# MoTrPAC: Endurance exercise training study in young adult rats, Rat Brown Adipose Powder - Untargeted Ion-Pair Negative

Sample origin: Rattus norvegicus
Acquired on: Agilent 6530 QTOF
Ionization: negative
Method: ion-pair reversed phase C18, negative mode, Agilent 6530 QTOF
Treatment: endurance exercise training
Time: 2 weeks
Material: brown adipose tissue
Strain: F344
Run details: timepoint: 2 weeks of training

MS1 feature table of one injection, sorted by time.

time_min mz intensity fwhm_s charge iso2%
10.64 698.985 3.1e3 6 - -
10.64 1197.007 2.5e3 7 1 -
10.64 1106.961 2.4e3 6 - -
10.66 708.124 1.3e4 5 1 8
10.66 771.119 8.4e3 5 1 17
10.66 793.100 4.8e3 5 1 -
10.66 902.018 3.3e3 5 - -
10.69 981.019 2.7e3 10 - -
10.69 283.082 2.4e3 6 - -
10.71 828.113 3.6e3 6 1 -
10.72 593.021 1.2e4 5 1 -
10.72 497.066 3.1e3 5 1 -
10.72 909.664 2.3e3 5 - -
10.74 1035.172 5.5e3 6 1 25
10.74 976.086 4.5e3 6 1 -
10.74 885.093 3.1e3 6 1 -
10.74 882.118 2.6e3 6 1 -
10.81 418.124 6.4e3 5 - -
10.81 426.035 3.4e3 5 - -
10.82 504.960 9.2e3 5 - -
10.82 782.160 5.1e3 5 1 -
10.82 589.940 3.7e3 5 - -
10.82 1033.955 3.0e3 5 - -
10.84 1011.970 5.3e3 5 - -
10.84 417.133 3.9e3 5 - -
10.84 480.130 2.5e3 5 - -
10.86 558.918 3.8e3 5 - -
10.86 634.950 3.8e3 5 - -
10.86 1072.968 2.8e3 5 1 -
10.86 549.970 2.5e3 5 - -
10.91 989.957 6.9e3 7 1 -
10.91 587.979 2.8e3 8 - -
10.91 625.939 2.6e3 19 - -
10.91 713.170 2.3e3 4 1 -
10.92 606.932 1.1e4 11 1 -
10.92 1028.982 7.5e3 11 1 16
10.92 1036.970 7.4e3 14 - -
10.92 1072.914 7.0e3 12 1 18
10.94 561.908 5.8e3 13 1 43
10.94 524.964 4.0e3 6 2 -
10.94 789.453 3.0e3 8 - -
10.96 1068.904 1.1e4 11 - -
10.96 771.948 1.0e4 6 1 -
10.96 521.007 6.4e3 11 - -
10.96 621.926 4.8e3 11 - -
10.96 1028.003 4.6e3 7 - -
10.96 1042.951 4.5e3 8 2 -
10.96 1070.902 4.3e3 11 1 -
10.96 1023.975 2.8e3 8 - -
10.96 1031.960 2.7e3 6 1 -
10.96 264.951 2.7e3 6 - -
10.96 778.460 2.4e3 5 - -
10.96 933.019 2.3e3 15 - -
10.97 652.047 1.2e4 6 1 -
10.97 1159.043 3.4e3 6 1 17
11.01 1069.906 3.7e3 12 - -
11.02 529.975 3.1e3 18 - -
11.02 1035.469 2.6e3 7 - -
11.04 748.116 9.9e3 6 1 -
11.04 835.042 7.3e3 6 1 9
11.04 1063.901 4.1e3 10 1 -
11.06 618.922 4.4e3 10 1 -
11.06 739.203 4.3e3 18 1 -
11.06 549.953 4.3e3 12 1 -
11.06 532.446 3.3e3 12 - -
11.07 590.929 1.1e4 9 1 9
11.07 1087.877 1.1e4 9 1 11
11.07 628.915 2.6e3 10 - -
11.09 576.911 3.1e3 10 1 20
11.11 1078.929 8.5e3 9 1 -
11.11 1100.911 5.2e3 7 1 -
11.11 426.022 4.5e3 26 1 -
11.11 1109.858 3.2e3 9 1 -
11.12 643.879 4.5e3 9 1 -
11.14 719.907 5.8e3 10 1 -
11.14 462.192 4.8e3 11 1 -
11.14 1122.892 3.6e3 8 1 -
11.14 697.925 2.9e3 10 - -
11.16 146.966 7.1e3 9 - -
11.16 634.930 5.9e3 12 1 -
11.16 889.861 2.6e3 9 - -
11.17 804.885 3.6e3 9 1 -
11.19 187.007 1.0e4 4 - -
11.19 749.924 7.5e3 10 1 14
11.19 749.247 2.9e3 7 1 -
11.21 194.989 5.9e3 7 - -
11.21 395.150 4.4e3 10 1 -
11.21 590.963 4.2e3 5 - -
11.21 116.929 3.5e3 10 - -
11.21 379.297 2.5e3 6 - -
11.21 133.924 2.4e3 4 - -
11.22 132.924 1.2e4 9 - -
11.22 100.934 6.0e3 11 - -
11.22 823.121 5.5e3 5 - -
11.22 792.174 4.2e3 5 1 -
11.22 161.913 3.6e3 10 - -
11.22 241.011 2.9e3 8 - -
11.22 822.127 2.5e3 7 - -
11.24 951.134 7.8e3 6 1 22
11.24 1146.067 7.7e3 9 1 20
11.24 1042.222 5.6e3 5 1 28
11.24 115.921 5.6e3 12 - -
11.24 945.133 4.6e3 5 1 -
11.24 459.194 2.5e3 7 - -
11.26 63.993 5.1e3 10 - -
11.27 1146.071 5.5e3 9 1 28
11.27 62.988 2.8e3 12 - -
11.29 1097.633 1.3e4 5 2 -
11.29 1159.102 4.8e3 7 1 27
11.29 561.541 4.6e3 9 2 -
11.29 226.995 4.3e3 6 - -
11.29 1121.154 2.9e3 7 1 35
11.29 1171.781 2.4e3 4 1 -
11.31 1137.122 1.0e4 8 1 21
11.31 1127.095 6.4e3 7 1 41
11.31 1108.624 2.9e3 7 2 -
11.31 838.128 2.3e3 6 - -
11.31 1100.136 2.3e3 6 - -
11.32 1093.659 1.2e4 6 1 -
11.32 546.076 8.3e3 8 2 -
11.32 1104.148 4.1e3 6 2 -
11.34 59.014 1.2e4 7 - -
11.36 1014.152 9.4e3 6 1 20
11.36 940.622 8.1e3 5 2 -
11.36 951.612 4.1e3 5 1 -
11.37 382.550 5.7e3 6 2 -
11.37 867.047 2.3e3 7 - -
11.39 852.141 1.0e4 6 1 13
11.39 1171.644 7.4e3 5 2 -
11.39 1182.633 7.4e3 5 2 -
11.39 999.320 4.7e3 7 1 20
11.39 814.089 2.8e3 6 1 -
11.39 799.086 2.3e3 4 1 -
11.41 1193.625 3.9e3 5 2 -
11.41 798.095 3.2e3 7 - -
11.41 886.061 2.4e3 7 - -
11.42 1103.144 5.0e3 6 - -
11.42 1125.111 2.7e3 5 - -
11.44 1065.001 4.7e3 6 1 -
11.44 1149.980 2.4e3 6 - -
11.46 634.929 2.8e3 28 - -
11.47 399.323 6.3e3 9 1 -
11.47 402.297 5.6e3 9 1 -
11.47 339.301 3.7e3 7 1 -
11.47 685.132 3.3e3 4 1 -
11.47 549.168 2.7e3 4 - -
11.49 937.059 1.1e4 6 1 16
11.49 915.076 1.1e4 7 1 11
11.49 866.123 3.7e3 5 1 -
11.49 1191.993 2.7e3 7 1 -
11.49 1041.333 2.5e3 5 1 -
11.51 432.181 6.8e3 6 1 8
11.51 1022.036 6.4e3 6 1 19
11.51 1107.013 4.1e3 6 1 -
11.51 814.076 2.6e3 6 1 -
11.51 780.123 2.3e3 7 1 24
11.52 1055.347 5.1e3 6 1 26
11.52 131.945 3.1e3 26 - -
11.52 874.090 2.9e3 4 1 -
11.54 366.265 1.0e4 6 1 -
11.54 369.240 3.0e3 5 1 -
11.54 823.278 2.5e3 6 1 33
11.56 910.147 4.1e3 6 1 17
11.56 637.286 3.2e3 5 1 -
11.57 621.896 3.3e3 73 - -
11.57 888.140 2.9e3 8 1 -
11.59 866.157 9.4e3 7 1 14
11.59 818.012 9.1e3 8 2 -
11.61 719.907 2.7e3 25 1 -
11.64 343.261 2.4e3 8 1 -
11.65 1144.167 9.5e3 7 1 25
11.65 560.591 4.8e3 7 2 -
11.67 477.184 8.0e3 5 1 -
11.67 1166.150 4.2e3 7 1 22
11.67 1188.132 2.5e3 7 1 38
11.69 168.990 6.6e3 6 - -
11.72 784.149 6.8e3 5 1 12
11.74 161.914 3.5e3 46 - -
11.75 357.312 3.2e3 7 1 -
11.77 756.182 5.4e3 6 1 -
11.77 283.263 2.6e3 4 - -
11.79 201.023 5.1e3 4 - -
11.80 485.334 2.5e3 8 1 -
11.82 259.001 2.7e3 8 - -
11.84 339.302 1.0e4 8 1 -
11.84 822.134 5.8e3 5 1 -
11.90 244.986 5.3e3 9 - -
11.90 180.990 2.7e3 11 - -
11.94 1081.719 3.0e3 25 - -
11.95 864.181 3.2e3 14 1 -
11.97 343.260 4.2e3 7 1 -
11.99 509.192 2.5e3 7 1 -
12.00 486.876 8.4e3 29 - -
12.02 401.899 7.5e3 35 - -
12.02 357.312 3.4e3 8 1 -
12.02 880.176 2.6e3 6 1 -
12.04 571.854 7.4e3 29 - -
12.04 656.832 6.8e3 31 1 -
12.05 1166.698 3.1e3 22 - -
12.07 826.787 5.8e3 28 - -
12.07 996.744 3.9e3 28 - -
12.09 741.809 6.4e3 31 - -
12.09 911.765 4.7e3 30 - -
12.10 141.017 4.3e3 7 - -
12.10 387.026 2.8e3 33 - -
12.10 305.023 2.5e3 16 - -
12.12 432.272 7.6e3 7 1 -
12.12 463.016 4.3e3 19 1 29
12.12 143.991 4.1e3 7 - -
12.12 990.726 3.5e3 5 - -
12.14 219.978 7.7e3 14 - -
12.14 381.011 5.8e3 11 1 -
12.14 222.953 4.4e3 14 - -
12.14 465.989 3.5e3 9 - -
12.14 943.108 2.5e3 7 1 -
12.15 217.004 1.1e4 12 1 -
12.15 299.007 6.5e3 11 1 -
12.15 770.199 3.9e3 6 1 -
12.15 301.982 3.5e3 10 - -
12.15 383.985 3.5e3 12 - -
12.15 984.707 2.5e3 15 - -
12.17 858.132 8.5e3 7 1 16
12.17 374.994 4.5e3 9 - -
12.17 889.061 3.1e3 7 1 -
12.17 937.091 2.8e3 5 1 -
12.17 457.000 2.7e3 6 - -
12.17 729.775 2.7e3 13 - -
12.17 377.967 2.6e3 8 - -
12.19 559.820 3.2e3 10 - -
12.19 644.798 2.7e3 11 - -
12.19 959.075 2.5e3 6 - -
12.20 310.905 6.1e3 14 - -
12.20 814.752 2.6e3 18 - -
12.24 395.882 6.2e3 19 - -
12.24 565.838 4.8e3 23 - -
12.25 389.240 4.4e3 9 1 -
12.29 848.149 5.0e3 7 1 16
12.29 430.329 3.8e3 7 1 -
12.30 820.770 3.8e3 50 - -
12.30 427.354 2.3e3 7 - -
12.32 480.860 4.1e3 24 - -
12.34 905.747 3.2e3 24 - -
12.34 276.993 2.7e3 8 - -
12.34 386.230 2.5e3 9 - -
12.35 210.150 6.3e3 5 - -
12.35 735.792 4.4e3 24 - -
12.37 650.815 4.9e3 23 - -
12.37 408.056 2.7e3 6 - -
12.45 463.023 2.4e3 5 1 -
12.47 414.261 1.1e4 5 1 -
12.47 872.148 8.5e3 7 1 16
12.47 924.127 3.4e3 6 - -
12.49 903.077 2.4e3 6 - -
12.49 1009.103 2.3e3 6 1 -
12.49 839.151 2.2e3 5 - -
12.52 545.023 2.8e3 8 - -
12.55 1075.702 3.0e3 17 - -
12.57 514.283 5.5e3 9 1 -
12.59 563.022 2.6e3 16 - -
12.60 545.030 2.4e3 19 - -
12.64 387.021 2.6e3 28 - -
12.65 597.246 4.5e3 6 1 -
12.65 760.478 3.3e3 5 1 -
12.65 682.224 2.6e3 7 - -
12.65 447.026 2.3e3 18 - -
12.67 454.050 2.9e3 6 - -
12.69 274.112 2.6e3 5 - -
12.69 484.375 2.5e3 6 1 -
12.69 433.026 2.4e3 9 - -
12.70 581.020 2.6e3 8 - -
12.70 431.021 2.5e3 30 - -
12.70 475.024 2.5e3 12 - -
12.70 509.027 2.4e3 19 - -
12.70 579.029 2.3e3 9 - -
12.70 401.003 2.2e3 10 - -
12.72 495.029 3.1e3 32 - -
12.72 517.017 2.9e3 8 - -
12.72 525.281 2.7e3 5 - -
12.74 423.010 3.0e3 57 - -
12.74 473.019 2.9e3 16 - -
12.74 405.017 2.9e3 39 - -
12.74 463.025 2.6e3 23 - -
12.74 649.037 2.3e3 11 - -
12.75 455.017 3.3e3 13 - -
12.75 343.261 2.4e3 6 - -
12.77 437.022 3.2e3 33 - -
12.77 519.024 2.6e3 19 - -
12.77 392.187 2.4e3 5 - -
12.79 537.032 2.7e3 12 - -
12.79 461.018 2.6e3 57 1 -
12.79 607.027 2.6e3 14 - -
12.79 507.031 2.5e3 23 - -
12.80 597.031 2.8e3 16 - -
12.80 587.036 2.6e3 15 1 -
12.80 459.026 2.6e3 18 - -
12.80 691.033 2.4e3 12 - -
12.82 373.012 2.4e3 41 - -
12.84 565.029 3.2e3 21 - -
12.84 481.021 3.1e3 38 - -
12.84 727.032 2.7e3 15 - -
12.85 886.162 4.1e3 7 1 -
12.85 641.036 2.5e3 17 - -
12.87 531.024 3.0e3 27 - -
12.87 547.023 2.9e3 6 - -
12.87 533.024 2.7e3 13 - -
12.87 431.288 2.6e3 7 - -
12.87 521.030 2.5e3 22 - -
12.87 435.014 2.3e3 34 - -
12.87 425.339 2.2e3 7 - -
12.89 501.028 3.7e3 35 - -
12.89 585.038 2.4e3 26 - -
12.90 541.036 3.0e3 25 - -
12.90 673.034 2.5e3 17 - -
12.90 443.020 2.4e3 19 - -
12.90 503.026 2.4e3 25 - -
12.92 400.246 2.9e3 6 - -
12.94 637.039 3.0e3 17 - -
12.94 485.021 2.8e3 25 - -
12.95 391.005 2.9e3 53 - -
12.95 421.011 2.4e3 20 - -
12.97 695.025 3.4e3 7 - -
12.97 559.036 3.4e3 39 - -
12.97 479.025 3.0e3 33 - -
12.97 449.023 2.6e3 33 - -
12.97 653.041 2.5e3 18 - -
12.99 349.239 5.7e3 5 - -
12.99 555.029 2.9e3 13 - -
12.99 457.022 2.6e3 25 - -
12.99 389.005 2.3e3 33 - -
13.00 558.328 6.6e3 5 1 -
13.00 505.022 3.8e3 25 - -
13.00 571.037 3.5e3 34 - -
13.00 511.032 3.4e3 21 - -
13.00 567.028 3.2e3 23 - -
13.00 651.035 2.7e3 12 - -
13.00 523.023 2.5e3 14 - -
13.02 591.035 3.6e3 32 - -
13.02 621.036 3.2e3 19 - -
13.02 445.012 3.2e3 35 - -
13.02 475.026 3.1e3 21 - -
13.02 451.019 2.6e3 23 - -
13.02 447.018 2.5e3 42 - -
13.02 440.226 2.4e3 4 - -
13.04 455.015 3.8e3 19 - -
13.04 525.033 2.9e3 27 1 -
13.04 735.036 2.8e3 15 - -
13.05 483.019 3.8e3 16 - -
13.05 689.031 3.2e3 10 - -
13.05 493.026 2.7e3 50 - -
13.07 471.019 2.7e3 24 - -
13.07 681.038 2.6e3 10 - -
13.07 427.005 2.3e3 22 - -
13.07 618.036 2.2e3 15 - -
13.09 621.041 3.8e3 5 - -
13.09 527.031 3.4e3 25 - -
13.09 437.015 3.3e3 14 - -
13.09 463.017 2.9e3 19 - -
13.09 343.261 2.7e3 6 - -
13.09 699.036 2.6e3 23 - -
13.09 449.017 2.5e3 6 - -
13.10 143.108 6.5e3 5 - -
13.10 497.025 4.2e3 8 - -
13.10 401.338 4.1e3 6 - -
13.10 557.033 3.8e3 27 - -
13.10 469.026 3.6e3 45 - -
13.10 433.011 3.1e3 34 - -
13.10 843.038 2.4e3 8 - -
13.12 496.274 1.1e4 6 1 -
13.12 487.021 4.8e3 47 - -
13.12 573.034 4.1e3 32 - -
13.12 529.028 3.7e3 34 - -
13.12 499.023 3.5e3 42 - -
13.12 465.017 3.4e3 64 - -
13.12 491.013 3.1e3 7 - -
13.12 539.029 3.0e3 9 - -
13.12 477.021 2.8e3 4 - -
13.12 581.252 2.8e3 5 - -
13.12 576.034 2.5e3 52 - -
13.14 251.096 7.9e3 5 - -
13.14 385.271 4.7e3 7 - -
13.14 515.026 4.2e3 35 - -
13.14 501.022 4.2e3 16 - -
13.14 663.029 4.0e3 7 - -
13.14 785.036 3.2e3 16 - -
13.14 479.014 2.9e3 33 - -
13.14 797.041 2.7e3 17 - -
13.14 610.040 2.5e3 15 - -
13.15 498.290 7.6e3 4 - -
13.15 469.018 3.5e3 10 - -
13.15 453.007 2.7e3 36 - -
13.17 579.031 4.6e3 28 - -
13.17 577.032 4.4e3 45 - -
13.17 531.021 4.3e3 45 1 -
13.17 378.154 4.2e3 6 - -
13.17 543.035 3.4e3 15 - -
13.17 523.019 3.3e3 14 1 -
13.17 375.179 3.1e3 5 - -
13.17 495.021 2.8e3 15 - -
13.17 463.012 2.7e3 17 - -
13.19 585.031 4.0e3 22 - -
